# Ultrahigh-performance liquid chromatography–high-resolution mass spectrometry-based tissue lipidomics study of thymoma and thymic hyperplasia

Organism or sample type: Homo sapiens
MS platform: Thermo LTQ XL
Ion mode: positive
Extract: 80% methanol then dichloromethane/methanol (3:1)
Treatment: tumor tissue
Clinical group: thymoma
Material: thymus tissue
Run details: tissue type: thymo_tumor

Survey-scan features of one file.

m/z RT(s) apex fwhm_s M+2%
591.581 108 5.2e4 12 18
510.353 108 2.4e4 7 -
381.346 108 1.4e4 6 -
615.578 108 1.3e4 7 -
641.593 109 5.3e4 6 -
552.400 109 2.5e4 8 -
816.572 109 2.2e4 12 -
105.042 109 1.8e4 5 -
1182.064 109 1.2e4 5 -
196.863 109 1.1e4 18 -
592.575 110 3.9e4 6 -
365.313 110 3.4e4 6 -
276.268 110 1.2e4 7 -
310.300 110 1.2e4 7 -
309.290 111 4.7e4 7 -
486.335 111 1.2e4 13 -
832.566 111 1.2e4 13 -
355.367 113 6.0e4 15 -
571.426 113 1.2e4 8 -
562.385 115 2.7e4 9 -
549.414 115 1.4e4 7 -
1080.794 115 1.1e4 6 -
336.325 118 6.6e4 7 -
367.335 118 2.6e4 7 -
645.627 118 2.2e4 7 -
527.401 118 1.4e4 7 -
1036.767 118 1.0e4 8 -
738.579 119 1.1e4 7 -
376.341 120 2.2e4 10 -
146.165 120 1.9e4 19 -
372.292 121 3.4e4 6 -
489.335 121 2.1e4 11 -
747.589 121 1.7e4 6 -
505.388 121 1.4e4 7 -
401.340 121 1.0e4 7 -
429.278 122 4.4e4 9 -
741.580 122 3.8e4 7 7
742.634 122 1.5e4 9 -
770.665 123 3.5e4 9 9
858.583 123 1.2e4 20 -
814.556 124 3.1e4 17 9
856.567 124 2.3e4 14 -
479.371 125 1.2e4 9 -
948.716 126 1.2e4 9 -
524.429 127 1.5e4 8 -
177.033 130 1.1e5 22 -
355.331 130 5.7e4 8 -
904.689 130 1.3e4 8 -
460.267 134 2.2e4 54 -
860.664 134 1.5e4 9 -
522.377 135 2.1e4 9 -
111.091 139 1.0e5 74 -
290.284 139 2.4e4 8 -
816.637 139 1.5e4 9 -
118.086 140 8.8e4 96 -
130.158 140 2.4e4 87 -
534.368 142 1.3e4 7 -
504.358 143 1.8e4 7 -
772.612 144 1.3e4 10 -
144.101 145 1.2e4 62 -
104.070 146 2.1e4 124 -
110.059 146 1.0e4 85 -
610.429 149 1.5e4 10 -
728.586 150 1.7e4 8 -
159.149 151 1.1e4 50 -
670.465 152 1.8e4 9 -
410.372 153 1.5e4 9 -
455.430 153 1.2e4 8 -
684.559 155 1.7e4 9 -
814.556 155 1.5e4 23 -
420.358 157 1.3e4 11 -
125.107 159 2.2e4 79 -
528.497 161 3.1e4 9 -
324.216 162 2.0e4 43 -
240.268 163 9.1e4 11 -
241.252 163 4.5e4 10 -
283.299 163 4.5e4 10 -
117.138 163 2.7e4 164 -
100.111 163 2.3e4 88 -
640.533 163 1.7e4 8 -
530.345 163 1.0e4 49 -
516.424 164 2.6e4 9 -
429.404 167 2.8e4 33 -
774.563 168 7.8e4 9 6
266.284 168 1.6e4 9 -
596.507 170 1.3e4 9 -
111.091 171 1.0e5 7 -
772.547 172 6.1e4 9 3
800.578 172 2.5e4 12 12
383.362 172 1.3e4 9 -
564.400 173 1.5e4 9 -
383.399 176 1.1e5 14 -
312.326 176 8.4e4 10 -
796.545 176 1.8e4 12 13
304.299 177 1.6e4 13 -
514.366 178 1.4e4 11 -
552.481 178 1.0e4 10 -
798.562 179 5.9e4 12 4
818.588 179 1.9e4 22 -
311.305 179 1.5e4 9 -
446.373 179 1.1e4 11 -
427.355 181 1.0e4 10 -
822.561 182 1.2e4 16 -
111.091 183 1.1e5 22 -
474.392 183 1.9e4 9 -
510.485 183 1.1e4 16 -
560.502 184 1.0e5 9 4
774.562 185 4.1e4 12 -
143.154 185 1.9e4 21 -
824.577 187 1.7e4 20 -
436.341 188 3.8e4 18 -
185.164 189 1.5e4 63 -
195.122 189 1.2e4 150 -
652.465 190 9.8e3 10 -
324.216 191 1.7e4 16 -
460.267 191 1.1e4 21 -
642.435 192 9.6e4 9 4
115.122 193 1.1e5 18 -
434.374 193 4.1e4 9 -
429.404 193 3.1e4 18 -
157.133 193 1.6e4 21 -
580.512 194 1.6e4 8 -
814.555 196 1.1e4 14 -
816.572 197 2.0e4 9 -
698.496 197 1.5e4 9 -
772.545 198 2.1e4 17 -
536.502 199 7.2e4 33 4
516.384 199 1.2e4 16 -
488.365 201 1.2e4 8 -
516.479 201 1.0e4 13 -
516.451 202 2.5e4 5 -
516.465 202 1.7e4 14 -
488.430 202 1.4e4 12 -
517.445 202 1.3e4 12 -
509.324 203 4.0e4 11 -
958.751 203 2.0e4 10 12
963.706 203 1.4e4 10 17
517.441 204 1.9e4 11 98
327.253 204 1.6e4 11 -
489.412 204 1.3e4 8 -
544.455 205 8.3e4 18 4
415.356 205 4.8e4 10 -
433.367 205 4.0e4 10 -
431.351 212 2.2e4 10 -
476.408 212 1.5e4 9 -
417.335 214 6.1e4 8 -
798.563 214 5.6e4 12 5
652.465 216 1.0e4 10 -
115.122 217 1.1e5 11 -
111.091 217 1.0e5 16 -
842.587 217 1.9e4 11 -
536.486 219 1.4e4 10 -
673.525 221 2.4e4 10 -
116.106 223 2.7e4 81 -
825.579 223 1.1e4 17 -
460.267 223 1.0e4 35 -
556.528 226 5.7e4 9 3
114.091 226 1.7e4 81 -
592.468 227 1.8e4 14 -
265.008 227 1.1e4 56 -
562.516 227 1.1e4 9 -
115.122 230 1.1e5 17 -
141.138 231 3.0e4 170 -
174.160 232 7.9e4 250 -
184.180 232 4.3e4 160 -
268.299 232 2.9e4 20 -
111.091 233 1.0e5 18 -
324.216 233 2.1e4 34 -
311.330 233 1.1e4 18 -
156.149 233 9.9e3 37 -
139.122 234 5.2e4 167 -
143.154 234 2.0e4 41 -
157.133 235 1.8e4 42 -
358.367 235 1.7e4 73 -
796.545 235 1.2e4 12 -
182.165 235 1.2e4 45 -
159.149 238 1.1e4 50 -
330.336 240 1.9e4 44 -
726.527 240 1.3e4 8 -
429.404 241 6.7e4 31 -
171.149 241 3.7e4 202 -
116.143 242 3.1e4 81 -
512.465 242 3.1e4 9 -
530.345 242 1.6e4 53 -
776.577 242 1.4e4 11 -
436.341 244 7.8e4 37 -
798.563 244 7.4e4 15 4
185.164 244 1.6e4 75 -
210.196 244 1.1e4 45 -
492.460 246 2.6e4 7 -
774.561 246 2.1e4 26 -
448.389 248 7.8e4 8 -
391.283 250 9.4e4 20 -
111.091 250 9.2e4 22 -
502.408 250 9.1e4 7 -
279.159 250 5.3e4 79 -
893.755 250 2.3e4 7 15
842.587 250 1.5e4 16 -
464.408 250 1.3e4 9 -
469.363 250 1.1e4 8 -
588.532 252 1.1e4 9 -
177.033 254 1.1e5 34 -
541.434 254 1.1e4 8 -
878.720 254 1.1e4 6 -
453.332 255 1.7e4 7 -
545.465 255 9.8e3 7 -
906.752 256 4.7e4 6 15
476.396 257 1.3e4 7 -
812.539 259 1.1e4 17 -
802.593 261 5.8e4 8 9
719.567 264 4.6e4 17 -
942.845 264 1.3e4 8 27
800.578 265 5.4e4 11 -
513.518 267 3.3e4 10 -
824.576 267 3.1e4 18 -
512.518 268 5.5e4 8 -
512.484 268 4.7e4 8 -
512.489 268 4.3e4 13 -
513.493 269 2.9e4 6 -
608.462 269 1.7e4 9 -
512.545 269 1.4e4 4 -
825.579 270 1.4e4 13 -
826.593 271 7.0e4 9 9
798.561 271 2.7e4 9 -
788.541 271 2.6e4 15 -
796.545 271 1.6e4 8 -
448.434 272 2.0e4 7 -
115.122 274 9.6e4 55 -
103.130 274 1.6e4 30 -
691.536 275 1.6e4 11 -
118.086 276 7.8e4 50 -
802.594 276 5.0e4 9 8
550.480 276 1.7e4 6 -
804.552 277 1.0e5 9 9
429.404 278 7.8e4 15 -
437.344 278 1.2e4 67 -
789.543 278 1.0e4 15 -
111.091 279 8.6e4 56 -
670.466 280 7.5e4 5 5
717.552 282 4.3e4 8 -
900.555 282 1.4e4 6 -
658.563 283 1.2e4 8 -
544.400 284 1.1e4 16 -
516.466 286 2.2e4 10 -
544.407 286 1.6e4 12 -
800.590 286 1.1e4 9 -
355.284 287 1.6e4 9 -
1014.816 288 1.1e5 7 16
572.486 288 1.1e5 15 -
1019.769 288 4.8e4 8 20
545.435 288 1.7e4 9 -
355.279 288 1.6e4 7 -
129.108 288 1.4e4 10 -
778.533 288 1.2e4 11 -
517.397 288 1.2e4 6 -
327.252 288 1.0e4 9 -
537.355 289 1.1e5 8 3
517.408 289 2.2e4 7 -
136.116 289 1.2e4 13 -
1035.743 289 1.2e4 7 25
544.470 290 9.2e4 9 6
516.411 290 7.3e4 8 -
544.441 290 6.7e4 9 -
544.435 290 5.7e4 11 -
517.441 290 3.6e4 9 -
516.387 290 2.8e4 8 -
544.416 290 2.4e4 11 -
516.468 290 1.8e4 4 -
516.483 290 1.6e4 8 -
573.489 291 3.1e4 12 -
854.565 292 3.2e4 9 14
544.525 292 1.0e4 14 -
544.501 293 2.0e4 15 -
548.516 296 5.8e4 6 4
826.594 297 7.4e4 9 6
745.504 299 1.2e4 10 -
776.576 300 1.0e4 12 -
678.505 302 3.6e4 9 4
574.532 303 3.2e4 9 -
680.580 304 1.6e4 9 -
652.549 304 1.5e4 9 -
1169.711 304 1.4e4 10 -
584.559 308 4.8e4 7 6
728.519 308 2.6e4 11 -
798.561 308 2.4e4 9 -
723.538 308 1.2e4 11 -
771.519 309 2.3e4 11 -
701.580 310 2.7e4 13 -
526.517 310 2.7e4 8 -
701.614 310 1.0e4 9 -
678.565 311 2.5e4 9 -
704.521 313 5.7e4 27 7
594.484 313 2.8e4 12 6
824.577 313 2.1e4 9 -
788.541 314 3.2e4 9 11
795.563 315 5.8e4 20 -
530.346 318 1.1e4 36 -
110.059 318 9.9e3 36 -
436.341 320 5.4e4 30 -
103.111 320 2.0e4 81 -
698.498 321 9.6e4 7 6
857.586 321 3.6e4 16 -
719.568 321 1.9e4 12 -
840.571 321 1.5e4 13 -
705.551 321 1.2e4 13 -
429.404 322 6.0e4 30 -
1170.744 322 2.6e4 5 26
814.556 322 2.6e4 7 -
796.565 322 2.4e4 22 -
804.551 322 2.3e4 11 -
369.351 322 2.1e4 4 -
100.111 322 1.7e4 39 -
946.634 322 1.3e4 8 -
821.577 322 1.2e4 13 -
742.535 323 1.3e4 9 -
856.583 324 8.4e4 15 -
145.169 324 5.4e4 204 -
540.497 324 3.6e4 9 -
116.143 325 2.9e4 38 -
734.566 325 2.5e4 8 -
324.216 325 2.1e4 11 -
130.158 325 1.6e4 37 -
727.573 327 4.0e4 8 6
802.593 327 2.1e4 18 -
800.577 327 1.5e4 6 -
858.588 327 1.1e4 15 -
536.502 328 3.4e4 8 -
792.551 328 3.2e4 10 -
122.080 328 2.2e4 15 -
384.346 329 2.8e4 37 -
273.493 329 1.1e4 10 -
806.491 330 2.5e4 13 -
250.956 331 1.1e5 16 -
265.008 331 2.6e4 10 -
267.982 331 2.5e4 17 -
806.511 331 2.3e4 8 32
788.522 332 9.3e4 9 13
807.547 332 4.4e4 12 -
677.557 332 3.6e4 10 -
756.528 332 2.6e4 24 -
196.860 332 2.1e4 7 -
251.143 332 1.6e4 12 -
885.536 332 1.6e4 7 -
378.999 332 1.3e4 12 -
305.078 332 1.0e4 15 -
790.558 333 7.0e4 12 -
505.758 333 4.4e4 7 -
105.042 333 3.4e4 7 -
861.544 333 3.1e4 7 -
922.534 333 2.6e4 8 -
283.018 333 2.1e4 10 -
836.536 333 2.0e4 8 -
384.934 333 1.8e4 17 -
480.750 333 1.7e4 7 -
487.038 333 1.6e4 14 -
883.529 333 1.4e4 7 -
223.148 333 1.3e4 12 -
807.646 333 1.3e4 11 -
428.387 333 1.3e4 9 -
841.548 333 1.3e4 6 -
134.986 333 1.1e4 13 -
146.165 334 5.8e4 14 -
875.541 334 2.8e4 7 -
850.535 334 2.2e4 5 -
908.538 334 2.0e4 6 -
201.645 334 1.9e4 12 -
854.624 334 1.2e4 12 -
102.091 335 4.0e4 139 -
828.548 335 3.2e4 8 -
990.521 335 2.0e4 8 -
962.528 335 1.8e4 8 -
386.377 335 1.5e4 9 -
1192.315 335 1.0e4 9 -
872.530 335 1.0e4 4 -
1194.313 335 1.0e4 9 -
194.060 335 9.9e3 12 -
806.669 336 1.5e4 9 -
784.546 336 1.2e4 24 -
807.489 336 1.1e4 10 -
738.505 337 4.8e4 8 -
810.577 337 2.2e4 12 -
806.472 337 1.4e4 12 -
965.511 337 9.8e3 14 -
780.486 338 1.5e4 9 -
783.560 339 6.0e4 8 -
756.517 339 1.6e4 12 -
802.533 339 1.3e4 7 -
780.518 341 3.0e4 10 -
756.595 341 1.5e4 27 -
157.133 341 1.2e4 11 -
118.086 342 8.1e4 80 -
116.143 342 3.1e4 13 -
115.122 343 1.0e5 13 -
111.091 343 7.7e4 23 -
184.180 343 2.5e4 15 -
141.138 343 1.9e4 20 -
130.158 343 1.8e4 11 -
104.106 343 1.4e4 15 -
143.154 343 1.1e4 12 -
145.169 344 5.4e4 12 -
